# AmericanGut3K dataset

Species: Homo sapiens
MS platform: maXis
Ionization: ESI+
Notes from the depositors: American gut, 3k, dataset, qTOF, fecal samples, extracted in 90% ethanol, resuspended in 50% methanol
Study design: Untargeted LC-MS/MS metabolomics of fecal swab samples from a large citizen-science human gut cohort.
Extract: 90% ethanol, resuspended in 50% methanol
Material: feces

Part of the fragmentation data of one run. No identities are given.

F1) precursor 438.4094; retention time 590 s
98.101;1.08
98.983;18.36
100.990;1.66
109.099;0.86
116.993;1.33
140.009;0.65
150.129;2.16
151.126;0.63
162.108;0.65
162.129;6.79
163.135;0.75
171.121;0.70
175.133;0.80
176.143;1.71
190.172;0.91
201.151;1.21
226.163;0.68
254.275;0.70
269.205;0.68
281.770;0.70
286.699;0.98
416.422;0.68
422.375;1.11
425.416;0.68
433.943;0.70
436.328;0.86
436.393;16.50
438.410;100.00

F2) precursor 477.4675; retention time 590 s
83.084;96.72
85.102;14.05
88.074;18.38
97.101;33.50
98.103;17.29
98.985;74.59
111.114;15.67
112.123;14.05
121.102;25.39
149.138;15.67
153.167;19.46
163.134;16.21
177.167;18.38
195.125;15.67
256.268;16.21
291.262;15.13
311.136;37.83
311.288;15.13
346.746;18.38
347.358;19.46
350.286;16.21
373.326;15.67
382.347;16.75
427.439;16.75
459.453;27.03
464.382;23.23
475.394;31.88
477.468;100.00

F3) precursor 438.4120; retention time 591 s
85.102;0.93
91.048;1.10
97.100;0.84
98.984;15.95
116.994;1.29
136.114;0.93
150.127;1.16
151.185;0.90
162.126;5.29
174.108;0.97
176.143;1.51
207.208;0.68
214.152;0.84
227.168;0.71
240.156;0.71
259.218;0.71
267.172;1.90
279.993;1.39
284.241;1.22
296.239;0.84
299.288;1.35
308.252;1.06
332.946;0.97
364.303;0.90
422.381;1.16
423.423;1.06
436.392;15.62
438.409;100.00

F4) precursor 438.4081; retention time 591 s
98.983;23.33
121.103;0.93
127.149;0.90
136.116;0.93
147.107;0.87
150.131;2.09
159.095;0.87
159.123;0.79
160.119;0.71
162.127;3.16
163.137;1.33
176.137;1.21
177.145;1.21
195.116;0.85
201.150;0.71
214.155;0.71
240.175;1.33
256.267;0.71
268.169;0.93
294.013;1.04
308.237;1.02
310.252;1.64
408.368;0.96
422.372;1.66
431.327;0.79
436.394;30.79
436.905;0.76
438.410;100.00

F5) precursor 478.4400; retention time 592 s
98.985;18.40
133.082;1.99
162.128;2.13
165.069;1.85
242.280;2.34
252.265;1.63
255.274;1.85
267.164;2.42
276.274;1.85
307.352;1.85
311.108;2.34
347.193;1.63
355.417;2.20
366.989;1.56
434.379;2.63
434.437;2.06
435.364;2.70
436.408;1.56
441.239;1.78
459.484;2.06
462.256;2.13
462.433;1.56
464.395;4.12
475.323;1.92
475.384;3.62
475.450;3.98
476.426;20.24
478.443;100.00

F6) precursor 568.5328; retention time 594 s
250.251;24.16
251.252;10.40
252.271;29.66
264.268;93.26
266.286;13.45
267.225;8.87
278.279;36.40
282.289;22.94
284.294;10.09
300.293;10.09
309.337;11.01
310.317;28.12
318.312;13.45
327.201;8.87
458.402;19.57
520.518;21.41
532.506;40.36
533.507;12.84
547.523;12.23
550.521;100.00
551.531;31.81
552.552;12.23
553.528;19.26
565.473;9.17
566.147;10.09
566.423;9.17
566.459;15.30
566.569;16.21

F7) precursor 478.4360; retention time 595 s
85.027;1.93
98.983;10.75
124.940;2.47
128.836;1.47
134.095;2.63
159.117;2.78
162.135;1.86
178.075;1.62
202.161;2.17
217.045;2.01
249.215;2.32
258.236;1.78
267.169;2.78
279.164;2.09
306.720;2.55
307.297;1.93
311.137;1.47
312.139;2.24
350.283;1.86
366.323;2.17
420.327;2.71
459.428;3.71
475.319;2.01
475.418;3.09
476.387;5.34
476.429;31.64
476.879;2.24
478.439;100.00

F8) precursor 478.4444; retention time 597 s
98.985;3.82
100.121;2.14
124.939;1.36
130.105;2.01
149.130;1.36
153.002;1.75
160.115;2.07
162.135;1.56
195.006;1.36
217.907;2.07
244.056;1.62
280.177;1.62
311.136;2.59
348.337;1.43
391.008;1.62
422.008;1.94
431.826;2.14
432.360;1.68
435.359;2.59
436.328;2.14
462.408;2.53
475.095;2.01
475.299;1.75
475.401;1.49
476.421;17.57
476.499;1.81
476.693;1.56
478.441;100.00

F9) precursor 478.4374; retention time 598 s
85.028;1.51
98.982;9.05
106.140;2.06
163.125;1.92
167.146;2.81
182.100;1.92
188.109;1.78
203.181;1.58
214.149;1.44
242.288;1.58
267.167;1.99
313.221;1.92
348.262;1.58
389.340;2.06
391.352;2.95
419.345;1.51
420.363;2.12
432.350;1.71
436.352;2.19
436.392;1.71
438.022;1.78
460.425;1.58
462.382;2.26
463.350;1.71
464.396;5.89
475.428;5.55
476.422;19.13
478.443;100.00

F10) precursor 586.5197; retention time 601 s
583.492;100.00
584.496;54.49
584.570;2.10
586.516;21.66

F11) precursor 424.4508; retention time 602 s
164.148;1.73
172.166;1.49
191.105;1.81
195.128;3.22
198.089;1.49
200.200;3.30
200.760;1.81
201.200;1.65
205.201;2.12
223.101;1.65
228.233;3.77
230.232;1.96
256.255;1.65
313.332;1.96
368.324;1.89
378.321;2.12
380.421;2.04
421.202;1.57
421.866;1.26
422.178;1.96
422.379;26.15
422.437;2.98
424.454;100.00

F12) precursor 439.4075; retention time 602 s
136.109;0.84
149.134;1.27
150.127;1.90
152.134;1.13
156.175;0.84
162.128;3.87
163.129;1.41
176.141;2.08
181.162;1.09
189.150;0.84
190.165;0.84
209.127;0.95
240.176;1.06
252.784;0.92
256.170;1.02
310.232;0.99
365.297;0.88
422.382;1.97
423.312;1.06
423.384;2.61
436.387;3.34
436.422;1.09
437.185;1.51
437.236;6.51
437.294;1.48
437.399;6.62
437.775;0.92
439.411;100.00

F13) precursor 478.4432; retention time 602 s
85.027;1.05
98.984;2.87
135.090;1.18
144.144;1.09
150.121;1.55
161.038;1.09
188.144;1.14
201.153;1.18
267.175;2.28
310.209;1.14
311.135;1.59
323.321;1.41
336.279;1.00
337.318;1.18
353.032;1.37
416.340;1.14
431.360;1.78
434.469;1.32
439.998;1.59
459.284;1.09
462.410;1.91
464.383;2.46
475.405;1.96
475.456;2.05
476.274;1.18
476.374;2.23
476.425;19.91
478.439;100.00

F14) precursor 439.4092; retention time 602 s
87.043;1.52
98.985;1.26
100.076;0.88
100.986;0.88
125.106;1.11
149.106;0.95
150.131;1.86
152.133;1.07
160.110;1.11
162.132;3.67
176.145;1.29
177.149;1.20
178.154;0.88
190.160;0.88
227.165;0.88
232.214;0.92
247.250;0.92
305.928;1.11
308.860;1.07
383.328;0.95
423.388;1.71
426.388;0.92
436.389;4.71
437.196;2.46
437.235;6.60
437.396;4.64
437.902;1.23
439.410;100.00

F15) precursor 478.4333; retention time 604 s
85.026;8.92
89.062;13.95
98.982;59.31
116.999;11.62
135.114;10.47
256.176;7.36
256.266;12.79
267.167;15.89
293.268;10.08
320.664;9.69
336.266;11.24
344.889;12.01
382.348;6.20
421.180;11.24
429.278;9.69
437.400;8.14
439.414;6.20
450.336;8.14
464.388;29.07
475.325;8.14
475.396;32.94
476.361;19.77
476.418;100.00

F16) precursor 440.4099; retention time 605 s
97.100;3.47
123.116;2.28
136.111;2.88
162.125;3.72
163.129;3.55
176.142;3.30
228.179;2.20
311.255;2.11
338.273;2.03
355.811;2.45
437.387;2.11
438.408;100.00
440.408;38.57

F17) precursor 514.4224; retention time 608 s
84.080;4.50
98.060;3.37
98.986;3.93
123.121;2.81
128.072;100.00
129.078;10.96
130.088;8.43
163.147;3.79
175.080;3.37
181.118;3.23
187.083;3.37
190.106;3.37
199.167;4.35
229.128;3.37
259.243;2.39
386.373;2.53
467.351;3.37
468.391;3.79
488.407;4.35
493.484;2.67
498.364;2.81
499.297;3.79
509.506;2.67
511.463;25.29
512.356;2.53
512.462;18.12
512.525;2.53
514.426;53.22

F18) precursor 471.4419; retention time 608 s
84.080;100.00
85.087;11.60
135.115;7.61
202.218;11.60
246.108;6.16
348.273;6.16
408.235;6.52
425.402;6.16
429.297;7.25
458.388;9.06
468.416;44.22
469.310;10.87
469.372;13.41
469.424;11.96
471.438;89.50

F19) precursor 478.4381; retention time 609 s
85.884;0.82
98.985;2.60
160.108;0.93
161.113;0.89
162.130;1.75
173.126;0.78
174.126;0.82
177.166;1.12
189.150;1.04
200.094;0.97
202.945;1.38
256.301;1.34
267.164;0.78
268.216;1.04
309.274;0.97
311.097;0.82
311.130;1.19
408.944;0.74
441.177;0.97
448.545;1.15
459.460;0.82
464.390;1.64
464.459;0.89
475.367;0.78
476.305;1.30
476.426;25.10
476.724;1.34
478.442;100.00

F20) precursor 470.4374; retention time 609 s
84.080;35.16
95.088;6.77
121.043;5.24
136.118;4.80
139.038;5.02
147.112;4.80
175.111;6.11
202.163;10.26
203.135;5.90
247.243;5.90
256.206;4.15
337.106;4.37
404.974;4.15
423.328;4.58
451.423;7.64
456.371;8.95
467.256;3.49
467.302;6.99
467.426;6.33
467.557;9.61
468.267;12.66
468.422;34.50
468.482;12.88
468.551;3.71
470.437;100.00

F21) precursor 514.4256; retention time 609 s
75.027;4.75
82.066;6.14
98.068;5.35
124.073;4.55
125.047;6.93
128.070;100.00
130.083;5.15
133.105;6.14
149.137;4.16
218.188;3.76
227.172;5.74
262.188;4.16
263.228;5.15
283.263;5.94
298.345;4.36
301.226;5.94
312.277;5.35
325.276;3.56
381.145;3.37
452.391;3.37
457.450;3.76
493.840;4.16
511.307;8.12
511.466;47.53
512.380;8.72
512.426;12.67
512.472;39.60
514.428;57.42

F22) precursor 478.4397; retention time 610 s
98.982;1.93
124.937;1.68
133.088;0.98
155.899;0.84
182.152;0.80
189.126;0.95
190.149;0.91
203.102;0.80
240.188;0.88
258.221;1.02
270.280;0.69
313.219;0.73
336.109;1.35
348.270;0.73
431.342;1.46
459.453;1.24
462.412;1.90
462.763;0.98
464.389;2.33
471.197;0.73
475.225;1.02
475.381;0.80
476.077;2.12
476.308;1.72
476.377;2.26
476.427;23.35
476.486;0.73
478.442;100.00

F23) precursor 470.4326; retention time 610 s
84.082;12.78
112.118;5.01
114.090;4.14
121.101;3.63
227.203;5.01
335.019;3.28
346.250;3.45
367.332;3.97
405.168;3.80
412.375;3.45
427.421;4.84
450.413;7.95
451.374;5.18
451.409;6.56
455.418;3.63
467.211;3.28
467.235;3.45
467.406;3.45
467.545;8.98
468.274;3.11
468.306;4.84
468.415;26.07
470.437;100.00

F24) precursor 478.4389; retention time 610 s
95.084;0.63
98.984;1.33
120.072;0.84
124.938;1.09
134.090;0.78
134.108;1.04
187.146;2.30
193.198;1.09
215.766;0.63
267.168;0.66
269.210;0.66
292.724;0.84
311.134;1.12
319.189;0.72
322.260;1.15
339.279;0.66
348.266;1.21
362.372;0.66
378.295;0.63
379.799;1.09
418.299;0.72
419.032;0.89
419.320;1.04
431.854;1.04
462.384;0.81
476.428;19.62
476.751;0.63
478.440;100.00

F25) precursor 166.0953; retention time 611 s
83.059;17.49
84.042;6.17
124.087;100.00
125.081;4.94
126.123;4.53
151.012;7.20
166.097;95.26

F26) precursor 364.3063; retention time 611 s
109.077;2.37
112.024;1.73
154.056;1.83
166.070;2.47
171.128;3.20
183.189;2.28
198.014;2.47
260.202;2.83
279.197;1.64
293.211;2.92
294.093;3.01
317.120;1.73
319.309;1.73
362.362;8.04
364.303;100.00

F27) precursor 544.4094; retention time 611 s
109.076;8.44
213.148;5.42
256.271;9.94
266.294;6.32
284.297;17.16
296.295;5.42
302.301;6.93
303.316;6.02
354.350;5.72
394.273;6.32
449.379;7.83
462.396;6.32
478.175;5.72
479.262;7.83
479.326;42.16
503.431;12.65
522.521;6.02
523.532;13.26
524.527;13.85
526.467;5.72
531.175;11.75
540.539;9.34
541.351;6.93
541.407;6.02
541.435;6.32
541.531;50.29
542.556;15.36
544.412;100.00

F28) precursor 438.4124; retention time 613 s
87.041;0.55
98.983;4.73
150.127;1.94
151.133;1.90
157.049;0.59
162.128;3.05
163.129;1.23
176.149;0.97
188.137;0.61
202.220;0.55
214.153;0.63
217.169;0.67
220.054;0.67
233.206;0.69
240.189;0.59
257.195;0.91
267.165;0.59
284.241;0.65
285.232;1.05
311.253;0.91
341.882;0.65
380.343;0.57
421.367;0.59
422.373;1.25
423.401;0.71
424.656;0.77
436.392;12.41
438.409;100.00

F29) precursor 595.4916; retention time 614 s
85.098;5.22
89.057;5.64
95.012;5.01
101.069;8.56
168.099;4.59
279.834;6.05
280.936;6.89
288.935;6.89
311.229;10.23
313.276;4.80
340.351;7.31
341.309;6.68
409.264;6.68
470.317;4.59
483.418;6.26
496.427;4.80
504.207;4.80
507.444;5.43
536.272;5.22
554.348;5.64
564.422;5.43
564.749;5.01
574.517;6.68
592.548;23.17
592.604;5.64
593.429;6.68
593.513;14.20
595.495;100.00

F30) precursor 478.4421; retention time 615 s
98.983;2.66
124.937;1.43
126.945;0.94
150.816;0.79
178.123;0.94
203.179;0.76
215.940;1.14
308.344;0.70
324.246;0.67
348.266;1.37
350.279;0.94
355.984;0.70
362.784;0.70
365.094;0.99
366.324;0.79
378.310;0.79
392.209;0.67
408.396;1.08
464.396;1.78
467.178;0.99
471.150;0.70
475.269;0.82
475.346;1.23
475.430;2.49
475.807;0.99
476.347;1.87
476.423;26.46
478.441;100.00

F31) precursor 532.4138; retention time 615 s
91.058;8.08
99.078;4.24
111.116;4.85
118.066;4.85
121.102;16.56
123.115;7.07
133.091;4.85
137.133;4.85
139.147;4.85
147.118;7.07
149.126;4.44
177.165;6.06
180.154;6.46
199.151;4.24
217.196;4.04
229.194;4.85
231.220;4.24
233.214;5.45
240.271;4.04
282.280;5.45
289.291;4.65
369.356;20.20
473.512;10.71
489.421;4.24
506.412;4.44
529.420;6.26
530.533;5.05
532.411;100.00

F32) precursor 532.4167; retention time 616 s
101.071;9.48
109.095;3.89
111.116;4.98
147.115;7.78
149.133;6.69
161.138;7.31
175.147;8.09
189.163;4.98
194.198;4.98
201.156;4.51
204.181;6.38
215.166;3.89
231.207;4.20
257.201;4.35
261.266;4.04
278.285;4.20
369.348;22.71
370.316;5.13
441.422;7.15
529.032;4.98
529.328;4.51
529.378;8.40
529.487;5.13
530.332;3.73
530.433;5.91
530.467;4.35
530.495;5.13
532.414;100.00

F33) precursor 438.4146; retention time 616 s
98.983;1.50
121.074;0.83
145.962;0.67
150.128;1.91
151.128;0.55
160.103;0.69
162.128;3.23
172.116;0.83
174.130;0.55
176.144;2.26
177.157;0.63
179.161;0.81
232.124;1.02
240.170;0.79
282.223;0.85
285.233;1.00
308.335;0.59
352.387;0.59
355.954;0.77
393.976;0.67
419.411;0.61
422.299;0.98
422.374;0.83
430.874;0.69
434.363;0.61
436.398;15.14
436.457;0.73
438.410;100.00

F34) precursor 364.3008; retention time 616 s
109.073;1.93
166.068;5.36
177.026;1.58
196.938;3.16
266.201;2.72
278.189;2.02
322.258;1.76
344.176;2.46
362.281;1.58
362.362;11.85
364.303;100.00

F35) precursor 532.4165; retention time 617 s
93.065;5.91
101.069;5.35
121.102;4.61
124.120;4.24
135.119;10.15
147.115;4.24
150.052;5.54
175.033;4.43
175.149;4.43
179.142;5.17
184.114;4.98
217.190;5.72
237.236;4.80
261.990;4.80
279.282;9.22
285.257;4.43
369.355;5.91
370.353;11.44
400.358;4.43
442.113;5.35
451.980;4.24
455.247;5.72
485.347;4.80
491.435;4.80
529.409;6.82
529.556;4.24
530.398;6.27
532.416;100.00

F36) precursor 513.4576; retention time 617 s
85.030;6.49
127.932;4.92
128.071;93.07
129.074;21.03
130.066;6.93
160.116;5.37
176.966;4.03
178.164;4.47
187.150;4.47
191.028;4.25
199.121;5.37
223.181;4.47
235.184;4.47
249.193;4.25
256.267;5.37
265.245;6.04
283.268;5.59
359.270;6.04
409.216;4.47
425.265;6.26
451.746;10.06
469.308;6.49
483.685;4.03
510.359;4.03
510.458;16.55
511.331;7.60
511.463;100.00
513.464;29.54

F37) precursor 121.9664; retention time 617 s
119.515;8.91
121.965;100.00

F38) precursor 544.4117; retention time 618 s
142.946;4.64
157.135;4.81
195.213;4.99
256.263;10.69
257.221;4.99
257.266;23.54
266.288;16.22
267.281;11.77
284.297;10.52
285.298;13.01
286.325;5.88
333.328;4.28
343.313;4.10
417.304;5.17
419.321;4.28
479.323;11.77
482.412;4.46
497.365;5.35
505.506;9.09
506.511;5.70
523.528;68.60
524.538;7.49
525.541;4.99
541.440;5.17
541.542;28.71
542.480;5.88
542.526;7.13
544.412;100.00

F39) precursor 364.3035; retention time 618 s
155.053;2.44
166.071;2.93
167.062;2.93
188.144;3.30
190.093;2.32
208.118;3.05
210.134;2.69
217.083;2.20
258.210;3.66
292.216;3.30
299.266;2.69
361.358;5.49
362.357;12.94
364.305;100.00

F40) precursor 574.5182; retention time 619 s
90.977;3.74
125.143;3.53
197.100;3.53
204.113;5.60
264.200;5.40
265.257;4.15
292.298;5.19
296.156;4.98
388.386;7.06
403.268;4.57
427.282;4.57
458.373;3.94
485.308;4.57
498.277;5.81
500.443;6.02
527.317;4.36
529.412;3.94
535.417;4.57
550.343;4.98
556.473;5.19
560.530;11.21
571.422;8.09
572.404;8.30
572.451;10.17
572.496;4.15
572.651;4.15
573.007;5.40
574.522;100.00

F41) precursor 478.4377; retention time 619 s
160.114;0.80
201.167;0.72
203.162;1.02
213.240;0.77
214.162;0.94
216.173;0.88
242.287;0.72
267.182;0.69
268.158;0.99
292.808;0.69
311.135;1.10
322.131;1.07
324.272;0.91
336.234;1.02
420.380;1.07
432.350;0.74
432.989;0.77
433.413;1.13
447.380;0.83
464.398;0.74
468.229;0.77
473.376;0.72
475.293;0.96
475.405;1.96
476.294;1.07
476.378;2.07
476.423;27.83
478.443;100.00

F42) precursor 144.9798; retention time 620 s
121.966;100.00
123.965;4.34
131.961;19.58
144.982;26.27

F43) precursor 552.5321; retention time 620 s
128.069;6.16
164.070;6.40
177.112;19.19
224.230;6.40
238.253;7.82
250.252;23.46
263.827;7.11
264.268;100.00
265.095;6.87
266.285;8.53
278.282;28.20
282.276;10.42
397.715;6.87
423.210;5.45
492.412;6.16
516.509;13.04
517.520;7.58
534.527;92.87
535.523;45.97
535.620;6.63
536.516;10.42
536.542;9.00
549.522;10.66
550.455;18.73
550.521;13.27
550.552;7.11
550.623;13.04
550.904;8.06

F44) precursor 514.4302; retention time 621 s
83.066;5.68
111.117;4.39
123.117;3.85
124.109;4.58
128.069;83.35
129.074;5.49
130.082;9.52
146.117;3.66
162.122;3.66
165.160;4.03
196.136;4.94
198.129;5.13
223.182;3.48
235.180;10.07
256.218;4.76
289.237;5.68
392.254;3.66
450.980;3.66
454.405;5.68
467.411;4.21
470.983;4.39
495.412;4.03
511.261;7.14
511.461;65.04
512.363;4.03
512.417;15.56
512.467;33.52
514.424;100.00

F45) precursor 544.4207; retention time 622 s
97.101;3.21
164.112;3.38
171.817;5.24
218.259;6.59
233.119;3.38
255.229;4.39
260.144;4.22
266.280;5.24
270.314;5.58
272.339;3.38
285.296;3.88
361.346;4.22
393.260;3.38
394.911;3.38
427.227;4.73
440.815;6.59
450.398;3.72
477.280;5.91
477.427;4.90
479.023;5.07
479.326;14.53
504.518;3.88
506.470;4.73
523.525;8.11
541.540;8.28
542.426;3.88
542.501;4.56
544.413;100.00

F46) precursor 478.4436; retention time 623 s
134.101;0.67
135.111;0.55
201.153;0.71
208.103;0.73
309.185;0.55
324.279;0.79
349.266;0.67
350.279;0.93
362.821;0.65
381.340;0.55
422.958;0.77
425.281;0.79
427.364;0.55
429.436;0.69
435.363;0.73
436.980;1.23
444.154;0.65
447.367;0.71
475.416;1.41
476.425;27.12
476.505;1.07
478.441;100.00

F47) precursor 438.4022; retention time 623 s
89.059;4.27
98.984;23.39
131.089;3.93
150.130;15.37
162.127;32.27
163.137;4.44
174.099;4.27
176.147;10.75
210.263;4.78
212.141;3.93
212.237;5.80
240.269;4.61
253.300;5.12
270.225;5.46
310.244;7.51
323.886;6.14
325.054;6.83
330.076;5.63
380.337;4.27
422.381;18.61
423.377;13.99
435.435;3.93
436.395;100.00
436.856;4.10

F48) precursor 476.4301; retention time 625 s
133.085;2.43
135.119;1.94
162.126;1.94
175.149;1.94
203.794;2.14
217.193;1.84
226.779;3.30
254.047;1.94
276.233;2.04
303.316;1.94
310.243;1.84
311.140;2.04
325.267;1.84
336.272;2.52
348.263;1.84
364.228;2.43
364.367;2.33
381.297;3.69
427.230;2.04
449.363;2.33
462.410;1.94
473.341;3.69
473.447;1.94
474.308;3.30
474.340;5.05
474.406;11.65
474.450;3.59
476.425;100.00

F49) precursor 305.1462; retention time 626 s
149.109;58.06
168.041;74.17
276.113;77.41
303.101;100.00
303.296;87.04

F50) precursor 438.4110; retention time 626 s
87.044;0.61
98.984;2.22
150.128;2.69
162.128;3.56
163.130;0.61
176.145;0.85
190.159;1.11
201.157;0.65
227.163;0.60
238.151;0.51
268.299;0.72
422.381;0.58
423.378;1.07
436.394;15.03
436.452;0.61
436.815;0.58
438.410;100.00

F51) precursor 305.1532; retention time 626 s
80.051;47.14
91.055;100.00
113.060;29.99
136.946;45.72
178.097;31.41
202.130;42.86
212.241;59.97
